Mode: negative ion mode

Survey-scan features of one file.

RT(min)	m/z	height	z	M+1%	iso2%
18.10	379.790	4.4e1	-	-	-
18.10	332.808	3.2e1	-	-	-
18.10	294.840	1.7e1	-	-	-
18.10	183.020	1.5e1	-	-	-
18.10	674.636	1.4e1	-	-	-
18.11	605.672	2.6e1	-	-	-
18.11	494.728	2.3e1	-	-	-
18.11	508.718	2.3e1	-	-	-
18.11	529.716	1.2e1	-	-	-
18.12	117.933	1.3e1	-	-	-
18.13	375.802	1.8e1	-	-	-
18.13	454.798	1.6e1	-	-	-
18.13	175.884	1.2e1	-	-	-
18.13	772.606	1.0e1	-	-	-
18.13	505.724	8.1e0	-	-	-
18.14	611.683	2.8e1	-	-	-
18.14	521.729	2.5e1	-	-	-
18.14	554.718	2.2e1	-	-	-
18.14	291.806	1.4e1	-	-	-
18.14	771.542	9.9e0	-	-	-
18.14	653.636	9.1e0	-	-	-
18.15	497.711	1.7e1	-	-	-
18.15	162.931	1.2e1	-	-	-
18.15	115.921	1.0e1	-	-	-
18.16	150.920	1.2e1	-	-	-
18.16	605.668	2.1e1	-	-	-
18.16	391.793	1.6e1	-	-	-
18.16	146.890	1.2e1	-	-	-
18.16	425.786	1.0e1	-	-	-
18.16	118.943	9.1e0	-	-	-
18.16	340.821	7.1e0	-	-	-
18.17	103.924	2.7e1	-	-	-
18.17	118.947	1.0e1	-	-	-
18.17	450.738	8.1e0	-	-	-
18.18	152.898	3.1e1	-	-	-
18.18	230.879	1.5e1	-	-	-
18.18	508.706	1.0e1	-	-	-
18.18	721.611	7.1e0	-	-	-
18.18	845.576	4.1e0	-	-	-
18.19	424.784	3.0e1	-	-	-
18.19	408.786	3.0e1	-	-	-
18.19	335.802	2.1e1	-	-	-
18.19	568.698	1.8e1	-	-	-
18.19	504.731	1.5e1	-	-	-
18.19	460.761	7.1e0	-	-	-
18.20	525.722	3.2e1	-	-	-
18.20	101.942	1.3e1	-	-	-
18.20	677.606	1.2e1	-	-	-
18.20	303.817	1.1e1	-	-	-
18.21	642.653	1.7e1	-	-	-
18.21	260.861	1.4e1	-	-	-
18.21	100.935	1.2e1	-	-	-
18.21	706.589	6.1e0	-	-	-
18.22	261.870	1.5e1	-	-	-
18.22	308.851	1.1e1	-	-	-
18.22	117.941	1.0e1	-	-	-
18.22	388.800	9.1e0	-	-	-
18.22	206.919	8.1e0	-	-	-
18.22	552.722	8.1e0	-	-	-
18.23	218.873	6.0e1	-	-	-
18.23	422.783	1.1e1	-	-	-
18.23	742.583	9.1e0	-	-	-
18.23	230.866	6.1e0	-	-	-
18.23	634.681	5.1e0	-	-	-
18.24	174.881	4.5e1	-	-	-
18.24	654.619	1.4e1	-	-	-
18.25	206.971	1.7e1	-	-	-
18.25	348.787	8.1e0	-	-	-
18.26	215.869	6.3e0	-	-	-
18.27	137.010	5.0e1	-	-	-
18.27	171.873	1.3e1	-	-	-
18.27	254.828	5.9e0	-	-	-
18.27	152.900	2.6e1	-	-	-
18.27	541.708	2.5e1	-	-	-
18.28	480.736	1.1e1	-	-	-
18.29	572.686	1.3e1	-	-	-
18.29	540.711	8.1e0	-	-	-
18.29	421.783	8.1e0	-	-	-
18.29	484.789	5.1e0	-	-	-
18.29	561.682	5.1e0	-	-	-
18.30	469.778	3.3e1	-	-	-
18.30	524.720	8.5e0	-	-	-
18.30	586.697	8.1e0	-	-	-
18.30	151.925	5.4e0	-	-	-
18.31	603.689	8.1e0	-	-	-
18.31	117.936	8.1e0	-	-	-
18.31	235.921	6.1e0	-	-	-
18.31	580.645	4.1e0	-	-	-
18.32	144.955	6.1e0	-	-	-
18.32	103.922	2.1e1	-	-	-
18.32	554.727	1.3e1	-	-	-
18.33	105.936	1.1e1	-	-	-
18.33	172.873	9.1e0	-	-	-
18.33	250.856	7.1e0	-	-	-
18.33	132.871	5.1e0	-	-	-
18.34	137.012	5.0e1	-	-	-
18.34	335.792	9.1e0	-	-	-
18.34	134.988	9.1e0	-	-	-
18.34	156.893	8.7e0	-	-	-
18.34	191.935	7.1e0	-	-	-
18.34	416.800	6.9e0	-	-	-
18.34	759.597	5.1e0	-	-	-
18.35	451.724	5.9e0	-	-	-
18.35	191.930	5.1e0	-	-	-
18.36	352.859	2.3e1	-	-	-
18.36	206.974	2.1e1	-	-	-
18.37	162.896	1.4e1	-	-	-
18.37	100.932	1.1e1	-	-	-
18.37	115.921	7.7e0	-	-	-
18.38	171.881	1.1e1	-	-	-
18.38	788.569	7.1e0	-	-	-
18.38	526.725	4.8e0	-	-	-
18.38	174.884	2.7e1	-	-	-
18.38	336.863	1.5e1	-	-	-
18.39	134.995	1.3e1	-	-	-
18.39	611.729	7.1e0	-	-	-
18.40	570.702	2.2e1	-	-	-
18.40	290.802	1.4e1	-	-	-
18.40	456.765	6.3e0	-	-	-
18.40	539.713	5.1e0	-	-	-
18.41	508.720	1.2e1	-	-	-
18.41	504.705	5.3e0	-	-	-
18.42	218.866	2.9e1	-	-	-
18.42	496.724	1.2e1	-	-	-
18.42	117.938	1.1e1	-	-	-
18.42	625.634	5.1e0	-	-	-
18.43	174.880	2.8e1	-	-	-
18.43	336.856	1.6e1	-	-	-
18.43	156.893	9.5e0	-	-	-
18.43	219.863	5.1e0	-	-	-
18.44	162.987	1.2e1	-	-	-
18.44	118.997	9.7e0	-	-	-
18.44	440.715	4.1e0	-	-	-
18.44	373.801	4.1e0	-	-	-
18.45	263.873	4.0e1	-	-	-
18.46	218.873	2.6e1	-	-	-
18.46	541.709	1.1e1	-	-	-
18.47	262.861	2.5e1	-	-	-
18.47	453.790	1.5e1	-	-	-
18.48	457.787	9.1e0	-	-	-
18.48	346.791	7.1e0	-	-	-
18.49	497.745	4.1e0	-	-	-
18.49	104.931	4.1e0	-	-	-
18.49	703.623	4.1e0	-	-	-
18.50	100.957	8.2e0	-	-	-
18.50	401.808	7.1e0	-	-	-
18.52	171.873	6.1e0	-	-	-
18.53	453.776	1.6e1	-	-	-
18.53	440.800	7.1e0	-	-	-
18.54	190.932	4.6e1	-	-	-
18.54	263.868	3.3e1	-	-	-
18.54	115.920	7.7e0	-	-	-
18.55	159.896	1.3e1	-	-	-
18.55	117.935	7.1e0	-	-	-
18.56	206.975	2.0e1	-	-	-
18.56	100.955	5.1e0	-	-	-
18.57	129.883	8.3e0	-	-	-
18.57	136.910	4.1e0	-	-	-
18.58	150.917	1.3e1	-	-	-
18.58	525.711	1.2e1	-	-	-
18.58	134.989	1.1e1	-	-	-
18.59	178.976	1.3e1	-	-	-
18.59	158.897	7.1e0	-	-	-
18.59	316.873	6.1e0	-	-	-
18.60	137.011	5.2e1	-	-	-
18.60	152.899	2.2e1	-	-	-
18.60	496.723	1.4e1	-	-	-
18.60	134.864	5.1e0	-	-	-
18.62	334.795	1.9e1	-	-	-
18.62	134.993	1.4e1	-	-	-
18.62	146.897	1.1e1	-	-	-
18.63	656.702	4.9e0	-	-	-
18.64	366.798	5.1e0	-	-	-
18.65	217.863	2.6e1	-	-	-
18.65	162.896	1.9e1	-	-	-
18.67	100.935	5.1e0	-	-	-
18.68	420.783	9.1e0	-	-	-
18.69	387.800	4.1e0	-	-	-
18.71	171.876	6.1e0	-	-	-
18.71	307.865	2.0e1	-	-	-
18.71	158.897	9.1e0	-	-	-
18.71	586.758	4.1e0	-	-	-
18.72	183.017	1.9e1	-	-	-
18.74	173.872	2.7e1	-	-	-
18.74	140.904	6.1e0	-	-	-
18.74	261.878	6.1e0	-	-	-
18.75	146.888	9.1e0	-	-	-
18.76	206.977	2.0e1	-	-	-
18.76	116.932	1.5e1	-	-	-
18.76	161.898	1.0e1	-	-	-
18.76	134.990	1.3e1	-	-	-
18.77	100.938	7.1e0	-	-	-
18.79	303.865	5.3e0	-	-	-
18.79	408.769	5.1e0	-	-	-
18.80	217.867	2.6e1	-	-	-
18.80	118.939	4.1e0	-	-	-
18.81	453.794	8.1e0	-	-	-
18.81	118.947	7.1e0	-	-	-
18.82	118.995	1.3e1	-	-	-
18.83	146.942	3.1e1	-	-	-
18.83	336.782	5.1e0	-	-	-
18.84	115.920	6.1e0	-	-	-
18.85	263.872	2.1e1	-	-	-
18.85	152.900	1.5e1	-	-	-
18.86	117.935	4.9e0	-	-	-
18.87	174.885	1.1e1	-	-	-
18.87	164.896	8.1e0	-	-	-
18.87	570.731	8.1e0	-	-	-
18.87	105.936	6.0e0	-	-	-
18.87	218.826	5.2e0	-	-	-
18.89	160.900	1.3e1	-	-	-
18.89	100.929	7.1e0	-	-	-
18.90	136.914	5.4e0	-	-	-
18.91	172.884	5.1e0	-	-	-
18.92	375.801	5.1e0	-	-	-
18.92	216.828	5.1e0	-	-	-
18.94	263.868	2.6e1	-	-	-
18.96	190.930	2.9e1	-	-	-
18.96	145.935	1.6e1	-	-	-
18.96	178.980	1.0e1	-	-	-
18.96	165.915	5.1e0	-	-	-
18.96	296.806	5.1e0	-	-	-
18.98	146.940	3.0e1	-	-	-
18.98	162.899	2.1e1	-	-	-
18.98	159.902	1.3e1	-	-	-
18.98	100.934	6.0e0	-	-	-
18.98	129.937	4.1e0	-	-	-
18.99	217.863	2.2e1	-	-	-
18.99	173.871	2.1e1	-	-	-
18.99	262.862	1.8e1	-	-	-
18.99	218.872	1.7e1	-	-	-
18.99	115.930	4.2e0	-	-	-
19.00	352.861	1.3e1	-	-	-
19.00	421.787	6.1e0	-	-	-
19.02	150.917	8.1e0	-	-	-
19.02	117.930	6.1e0	-	-	-
19.02	467.791	5.1e0	-	-	-
19.04	105.936	7.1e0	-	-	-
19.05	206.976	2.4e1	-	-	-
19.05	229.017	5.1e0	-	-	-
19.06	145.936	1.1e1	-	-	-
19.07	424.783	9.1e0	-	-	-
19.07	156.904	9.1e0	-	-	-
19.08	156.895	9.1e0	-	-	-
19.08	160.894	6.1e0	-	-	-
19.09	230.874	5.1e0	-	-	-
19.09	180.909	8.7e0	-	-	-
19.12	134.873	4.5e0	-	-	-
19.13	162.895	2.2e1	-	-	-
19.13	103.921	1.5e1	-	-	-
19.13	145.931	1.2e1	-	-	-
19.14	183.016	2.2e1	-	-	-
19.17	453.794	7.5e0	-	-	-
19.18	206.980	2.2e1	-	-	-
19.19	137.014	5.7e1	-	-	-
19.20	150.919	1.0e1	-	-	-
19.22	183.015	2.1e1	-	-	-
19.23	162.899	1.7e1	-	-	-
19.23	334.794	5.1e0	-	-	-
19.24	134.868	8.1e0	-	-	-
19.24	138.013	5.1e0	-	-	-
19.25	146.900	7.5e0	-	-	-
19.25	424.788	9.1e0	-	-	-
19.25	420.812	4.1e0	-	-	-
19.26	162.986	1.6e1	-	-	-
19.26	145.936	1.4e1	-	-	-
19.26	105.938	8.1e0	-	-	-
19.26	161.897	7.1e0	-	-	-
19.27	178.982	1.4e1	-	-	-
19.28	173.877	1.5e1	-	-	-
19.28	174.881	1.4e1	-	-	-
19.28	118.993	8.1e0	-	-	-
19.28	101.946	4.1e0	-	-	-
19.30	183.904	4.1e0	-	-	-
19.31	307.857	1.1e1	-	-	-
19.31	136.912	4.1e0	-	-	-
19.31	102.949	4.1e1	-	-	-
19.31	206.976	3.0e1	-	-	-
19.31	134.994	1.5e1	-	-	-
19.33	116.931	2.3e1	-	-	-
19.33	190.929	1.8e1	-	-	-
19.33	297.800	5.1e0	-	-	-
19.34	160.894	1.0e1	-	-	-
19.34	146.899	7.1e0	-	-	-
19.34	105.937	6.1e0	-	-	-
19.35	145.932	1.2e1	-	-	-
19.36	134.988	1.6e1	-	-	-
19.41	118.994	9.1e0	-	-	-
19.42	159.896	1.4e1	-	-	-
19.42	100.938	6.1e0	-	-	-
19.42	130.897	5.1e0	-	-	-
19.44	174.893	6.5e0	-	-	-
19.44	129.885	6.3e0	-	-	-
